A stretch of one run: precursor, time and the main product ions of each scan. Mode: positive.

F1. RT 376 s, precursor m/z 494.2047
[
1) 238.1100=141
2) 393.2147=45
3) 409.1069=31
4) 431.3003=56
5) 449.1602=999
6) 449.9446=81
7) 462.3494=34
8) 475.4557=145
9) 476.4409=171
10) 477.3706=106
]

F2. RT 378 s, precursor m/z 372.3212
[
1) 129.0814=201
2) 147.0178=143
3) 221.0643=229
4) 241.1534=152
5) 259.1990=332
6) 260.1750=862
7) 286.9451=141
8) 296.2320=533
9) 309.2145=445
10) 313.0878=141
11) 314.1852=248
12) 325.1333=168
13) 327.2346=999
14) 334.2958=410
15) 336.1742=134
16) 354.1735=632
17) 355.1720=602
18) 356.0087=551
]

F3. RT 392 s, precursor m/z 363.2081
[
1) 99.0748=357
2) 148.9783=245
3) 210.1107=32
4) 233.0576=39
5) 247.0406=999
6) 249.1304=30
7) 265.1631=163
8) 305.1749=46
9) 316.2289=230
10) 331.1208=48
11) 332.2170=76
12) 335.0028=111
13) 345.2051=422
14) 346.2443=115
]

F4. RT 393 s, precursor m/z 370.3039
[
1) 101.0209=40
2) 128.9536=76
3) 137.0442=54
4) 179.9181=44
5) 195.0354=142
6) 198.1545=44
7) 311.2900=55
8) 316.2224=72
9) 328.0803=261
10) 334.2342=999
11) 346.8560=47
]

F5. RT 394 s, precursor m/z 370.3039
[
1) 221.0150=47
2) 239.2774=32
3) 266.2824=58
4) 281.1706=32
5) 294.1651=48
6) 307.3702=56
7) 312.2680=187
8) 325.1589=121
9) 328.0937=131
10) 334.1773=999
11) 335.2363=103
12) 336.3362=39
13) 338.1936=62
14) 342.2288=40
15) 352.2403=264
16) 353.2838=274
17) 354.1752=57
]

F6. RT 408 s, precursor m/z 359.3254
[
1) 168.0401=57
2) 171.1780=50
3) 185.1219=623
4) 193.1883=70
5) 210.0710=730
6) 211.0558=156
7) 276.3183=64
8) 277.2511=69
9) 293.2074=240
10) 294.2491=361
11) 295.3185=87
12) 296.2030=206
13) 311.2190=269
14) 312.2780=210
15) 314.2371=79
16) 331.0558=99
17) 341.1986=742
18) 342.2155=999
]

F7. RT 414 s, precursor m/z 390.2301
[
1) 168.0558=47
2) 185.1093=77
3) 187.1612=66
4) 206.0090=70
5) 251.2523=49
6) 263.1531=32
7) 307.0923=723
8) 372.1759=78
9) 373.2289=999
]

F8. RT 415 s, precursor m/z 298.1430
[
1) 137.1274=42
2) 166.9267=38
3) 226.1440=64
4) 233.0527=31
5) 235.2704=55
6) 245.2921=68
7) 251.9754=46
8) 253.0983=336
9) 263.0250=312
10) 266.2190=49
11) 280.2511=833
12) 281.1629=999
13) 282.0379=34
]

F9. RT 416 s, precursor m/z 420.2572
[
1) 215.0297=888
2) 249.0697=48
3) 276.1703=44
4) 343.1951=135
5) 357.2244=81
6) 375.1855=999
7) 388.2734=32
8) 402.1649=298
9) 403.2708=72
10) 411.8425=49
11) 420.2604=69
]

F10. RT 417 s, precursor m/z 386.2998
[
1) 97.0649=117
2) 109.0641=66
3) 173.0199=63
4) 179.0600=72
5) 180.0997=79
6) 206.0721=93
7) 241.1939=80
8) 249.1244=54
9) 259.2041=175
10) 273.2977=58
11) 276.2300=170
12) 277.2134=113
13) 328.8309=135
14) 350.2279=150
15) 368.3367=120
16) 369.1711=999
17) 377.1776=50
18) 381.7436=49
]

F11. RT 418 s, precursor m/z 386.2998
[
1) 236.0955=138
2) 245.0634=148
3) 249.1557=203
4) 256.0468=113
5) 275.2460=291
6) 276.1744=796
7) 283.3005=175
8) 294.3357=685
9) 310.8280=133
10) 323.1789=999
11) 324.0663=228
12) 327.4004=158
13) 340.2843=147
14) 341.2946=683
15) 350.1971=454
16) 354.2898=162
17) 368.2516=494
18) 369.1882=775
]

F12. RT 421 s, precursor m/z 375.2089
[
1) 215.0830=258
2) 221.0689=211
3) 223.0371=45
4) 233.0518=138
5) 236.2036=48
6) 249.0500=76
7) 277.0877=84
8) 292.1111=150
9) 293.2303=135
10) 294.2422=54
11) 310.1470=75
12) 312.2975=67
13) 325.2396=70
14) 330.2543=365
15) 343.1757=667
16) 357.1174=999
17) 357.9412=194
18) 360.9676=79
]

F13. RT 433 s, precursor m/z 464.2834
[
1) 99.0067=41
2) 112.9885=114
3) 115.1577=50
4) 141.0545=41
5) 155.0829=39
6) 171.1661=112
7) 283.2934=50
8) 334.1946=436
9) 400.3643=85
10) 401.2245=110
11) 406.3361=91
12) 414.2233=51
13) 419.2487=309
14) 428.4233=83
15) 429.3671=133
16) 432.3461=178
17) 446.2250=999
18) 447.1572=440
]

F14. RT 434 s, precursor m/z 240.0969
[
1) 127.0121=217
2) 154.0229=40
3) 165.0278=28
4) 181.0589=261
5) 191.0433=25
6) 209.0536=429
7) 222.0852=434
8) 240.0958=999
]

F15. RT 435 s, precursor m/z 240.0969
[
1) 180.9883=35
2) 208.0550=34
3) 209.0086=340
4) 221.0490=201
5) 222.0049=999
6) 223.0289=34
]

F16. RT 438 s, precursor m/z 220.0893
[
1) 105.0522=430
2) 106.0927=149
3) 166.0900=999
4) 185.0383=269
5) 203.1761=712
]

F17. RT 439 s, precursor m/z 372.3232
[
1) 128.9964=59
2) 146.9412=40
3) 235.0842=33
4) 241.0649=34
5) 242.1776=61
6) 259.1964=94
7) 260.0739=158
8) 296.1387=33
9) 308.3053=33
10) 309.1470=354
11) 314.2485=35
12) 327.0001=999
13) 334.2032=97
14) 336.3549=71
15) 337.2814=31
16) 354.2014=170
17) 355.1723=96
18) 355.9606=163
]

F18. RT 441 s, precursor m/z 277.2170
[
1) 95.0562=67
2) 135.0958=78
3) 149.1702=99
4) 151.0502=159
5) 155.1053=101
6) 162.9295=69
7) 165.1010=999
8) 179.1130=365
9) 193.0284=118
10) 203.0981=95
11) 204.8340=71
12) 207.0672=93
13) 221.2073=264
14) 231.2809=66
15) 235.1751=87
16) 241.2150=140
17) 259.1639=590
18) 260.1688=562
]

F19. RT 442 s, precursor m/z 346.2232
[
1) 113.0059=769
2) 200.1750=63
3) 301.1198=999
4) 328.3288=139
]

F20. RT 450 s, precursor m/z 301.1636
[
1) 101.1343=33
2) 122.9962=41
3) 172.8307=41
4) 181.0773=41
5) 209.2265=80
6) 213.1833=39
7) 217.1857=64
8) 240.3017=36
9) 241.2082=88
10) 242.9388=49
11) 255.0764=180
12) 256.3177=83
13) 258.0246=38
14) 259.1878=75
15) 260.1961=86
16) 283.0683=999
17) 284.1954=89
18) 285.0078=56
]

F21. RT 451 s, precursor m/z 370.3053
[
1) 92.0532=44
2) 96.8722=56
3) 111.9494=46
4) 149.0975=42
5) 328.0826=95
6) 334.2343=999
]

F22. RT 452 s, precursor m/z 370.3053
[
1) 294.2862=81
2) 307.1512=150
3) 312.1154=157
4) 324.2670=48
5) 325.3175=339
6) 334.2132=999
7) 335.3401=70
8) 338.2896=41
9) 352.2472=224
10) 353.3741=109
]

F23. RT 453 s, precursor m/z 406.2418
[
1) 187.1416=44
2) 199.1833=40
3) 201.1458=38
4) 208.1410=31
5) 265.1433=44
6) 276.1533=286
7) 321.0125=48
8) 322.2593=73
9) 323.2630=295
10) 325.2674=38
11) 343.2444=999
12) 359.4021=32
13) 361.2948=898
14) 370.1266=38
15) 372.2384=45
16) 374.3270=37
17) 388.2123=464
18) 389.2352=526
]

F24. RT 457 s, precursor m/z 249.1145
[
1) 115.0454=31
2) 131.1093=48
3) 135.0995=74
4) 161.0895=39
5) 173.0623=63
6) 175.1309=33
7) 177.1037=54
8) 179.0992=40
9) 189.0529=49
10) 191.0417=30
11) 193.0837=103
12) 203.2042=162
13) 205.2432=33
14) 207.1467=81
15) 213.2106=108
16) 221.2035=57
17) 231.2034=999
]

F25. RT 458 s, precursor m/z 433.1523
[
1) 208.9169=66
2) 210.9001=68
3) 215.1166=100
4) 223.0896=107
5) 244.9783=106
6) 279.0772=242
7) 318.8573=70
8) 320.9182=999
9) 322.1452=41
10) 322.9048=620
11) 335.1718=114
12) 377.1032=818
13) 415.1691=153
14) 416.2971=70
]

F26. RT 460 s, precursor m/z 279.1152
[
1) 113.0625=55
2) 149.0822=58
3) 151.0635=85
4) 152.1662=59
5) 153.0704=70
6) 161.1683=84
7) 163.1152=56
8) 173.0949=73
9) 195.1779=83
10) 196.0958=52
11) 208.1962=77
12) 209.1600=146
13) 215.0530=68
14) 223.1889=162
15) 233.1634=88
16) 243.2358=401
17) 261.0752=999
18) 262.2663=186
]

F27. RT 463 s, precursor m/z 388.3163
[
1) 123.1160=143
2) 128.9532=231
3) 139.8516=103
4) 163.0750=283
5) 192.7964=127
6) 202.8193=128
7) 204.0582=164
8) 205.0766=122
9) 221.1096=344
10) 229.0867=141
11) 261.2215=276
12) 276.8467=122
13) 278.2467=498
14) 279.2302=382
15) 296.2561=234
16) 325.2891=128
17) 352.1618=126
18) 352.2452=999
]

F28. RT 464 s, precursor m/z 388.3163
[
1) 162.9717=119
2) 278.2531=600
3) 283.2081=31
4) 294.3044=36
5) 296.2104=704
6) 297.2811=31
7) 312.2113=37
8) 325.2435=134
9) 330.2405=61
10) 343.1505=999
11) 343.8684=69
12) 352.3544=153
13) 370.2388=218
14) 371.2490=172
]

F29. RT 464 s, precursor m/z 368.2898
[
1) 95.0865=190
2) 109.1009=252
3) 111.0381=226
4) 128.9531=647
5) 154.9957=223
6) 170.8105=213
7) 189.0150=279
8) 194.1151=409
9) 203.0659=218
10) 245.9242=209
11) 250.7479=225
12) 309.2031=459
13) 327.0795=410
14) 329.6571=224
15) 331.1539=216
16) 332.2172=999
17) 350.1105=295
18) 358.8012=199
]

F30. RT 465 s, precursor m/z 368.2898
[
1) 194.1480=103
2) 226.1544=75
3) 266.1278=81
4) 268.8067=72
5) 287.1059=120
6) 292.3084=69
7) 294.2055=78
8) 305.2889=250
9) 308.2282=135
10) 309.2558=348
11) 310.2272=308
12) 312.1555=70
13) 323.1935=722
14) 332.2681=357
15) 333.3352=113
16) 341.0418=78
17) 350.2526=999
18) 351.3024=600
]

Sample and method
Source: Mus musculus
Instrument: LTQ Orbitrap Velos
Study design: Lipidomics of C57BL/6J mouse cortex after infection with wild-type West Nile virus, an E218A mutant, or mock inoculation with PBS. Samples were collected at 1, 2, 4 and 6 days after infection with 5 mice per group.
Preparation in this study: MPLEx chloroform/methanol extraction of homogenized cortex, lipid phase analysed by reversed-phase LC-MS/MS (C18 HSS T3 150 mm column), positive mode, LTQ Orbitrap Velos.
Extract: MPLEx chloroform/methanol, lipid phase
Treatment: wild-type West Nile virus
Method: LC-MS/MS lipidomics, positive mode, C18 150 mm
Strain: C57BL/6J
Material: brain cortex
Time: 2 days
Data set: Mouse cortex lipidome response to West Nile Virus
